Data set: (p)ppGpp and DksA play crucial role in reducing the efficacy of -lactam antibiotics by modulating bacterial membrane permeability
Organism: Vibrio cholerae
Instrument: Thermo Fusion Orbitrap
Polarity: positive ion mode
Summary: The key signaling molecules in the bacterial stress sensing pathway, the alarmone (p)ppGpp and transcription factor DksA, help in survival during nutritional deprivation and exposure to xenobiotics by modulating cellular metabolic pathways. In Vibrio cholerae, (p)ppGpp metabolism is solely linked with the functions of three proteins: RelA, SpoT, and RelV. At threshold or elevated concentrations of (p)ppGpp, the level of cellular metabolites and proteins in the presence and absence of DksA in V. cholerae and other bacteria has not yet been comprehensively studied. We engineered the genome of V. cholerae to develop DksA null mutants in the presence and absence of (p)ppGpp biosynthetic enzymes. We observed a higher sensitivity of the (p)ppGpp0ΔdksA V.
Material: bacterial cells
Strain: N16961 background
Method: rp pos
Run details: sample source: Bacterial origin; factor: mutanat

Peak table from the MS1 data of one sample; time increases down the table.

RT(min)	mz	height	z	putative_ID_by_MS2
11.54	259.2057	1.5e5	1	C18H27O+
11.57	101.0962	1.5e5	-
11.57	87.0806	1.1e5	-	C5H11O+
11.57	714.4956	8.0e4	1
11.60	491.8429	2.1e5	-
11.60	722.4880	1.0e5	2
11.60	738.5275	8.4e4	-
11.60	764.5437	7.3e4	-
11.63	339.1844	2.3e5	1
11.63	504.8508	8.0e4	2
11.63	293.1789	5.4e4	-
11.63	663.4545	5.4e4	1
11.63	309.1512	4.5e4	-
11.66	537.3948	2.1e5	1
11.66	529.8691	2.0e5	2
11.66	552.4135	1.2e5	1
11.66	547.4583	8.9e4	-
11.66	530.4316	5.4e4	-
11.66	521.4565	4.7e4	1
11.69	353.2663	2.3e7	1
11.69	716.5227	7.3e6	1	PE 34:2, C39H74NO8P [M+H]+
11.69	331.2844	4.8e6	1
11.69	683.5434	4.1e6	1
11.69	348.3110	3.2e6	1	MG 16:0, C19H38O4 [M+NH4]+
11.69	415.2368	1.6e6	1
11.69	313.2738	1.6e6	1	C19H37O3+
11.69	515.3962	7.0e5	2
11.69	369.2402	6.4e5	1
11.69	399.2591	3.6e5	1
11.69	745.5135	3.6e5	-
11.69	282.2792	2.8e5	1
11.69	708.0151	2.6e5	2
11.69	695.0072	2.2e5	2
11.69	431.2091	1.9e5	1
11.69	747.5173	1.4e5	1	C40H76O10P+
11.69	350.2580	9.4e4	-
11.69	634.4439	7.9e4	1
11.69	407.2749	6.5e4	-
11.69	700.0261	6.2e4	-
11.69	239.2369	5.9e4	-
11.69	730.5386	5.7e4	1
11.69	439.2033	4.8e4	-
11.69	406.3292	4.6e4	1
11.72	391.2843	6.1e5	1
11.72	413.2662	5.5e5	1
11.72	542.8768	2.9e5	2
11.72	743.5428	1.9e5	-
11.72	745.5571	1.2e5	-
11.72	678.5068	8.2e4	1
11.72	534.8881	4.7e4	2
11.75	575.5033	2.0e5	1
11.75	719.5415	1.7e5	1
11.78	721.5012	1.4e5	1	C38H73O10P [M+H]+
11.78	722.9896	7.3e4	1
11.78	540.4470	5.4e4	1
11.78	501.3762	5.3e4	1
11.81	512.5039	9.9e5	1	C32H66NO3+
11.81	377.7385	7.1e5	2
11.81	738.5043	4.5e5	1	C39H74NO8P [M+Na]+
11.81	743.4834	1.6e5	1	C38H73O10P [M+Na]+
11.81	369.7496	1.2e5	2
11.81	769.4991	1.1e5	1	C40H75O10P [M+Na]+
11.81	87.0806	9.6e4	-	C5H11O+
11.81	735.4959	8.9e4	2
11.81	457.3500	7.8e4	1
11.81	496.4209	6.0e4	1
11.81	452.3946	4.9e4	-
11.81	270.2791	4.8e4	-
11.84	759.4477	6.0e4	1
11.84	785.4634	4.4e4	1
11.87	166.9849	4.9e4	-
11.95	133.0347	2.6e5	1
11.95	102.9704	1.2e5	-
11.98	116.9860	1.2e6	1
11.98	149.0122	5.0e5	1
11.98	134.9966	4.8e5	-
11.98	84.9599	4.6e5	-
11.98	162.9914	9.7e4	-
11.98	101.0085	5.1e4	-
12.01	283.2243	2.1e5	1	C15H32NaO3+
12.01	301.1686	1.6e5	1
12.01	101.0033	8.0e4	-
12.01	301.1410	4.9e4	-
12.01	120.9809	4.7e4	-
12.04	309.2036	9.9e4	1
12.07	297.2400	4.0e5	1
12.07	140.9525	6.6e4	-
12.07	185.1149	4.8e4	-
12.10	127.0346	1.1e5	-
12.10	155.0295	1.0e5	-
12.13	162.9914	8.9e4	-
12.16	141.0139	4.8e4	-
12.46	153.0339	8.1e4	-
12.46	181.0287	6.3e4	-
12.46	118.9791	5.8e4	-
12.49	125.0390	1.9e5	-
12.60	162.9914	5.7e4	-
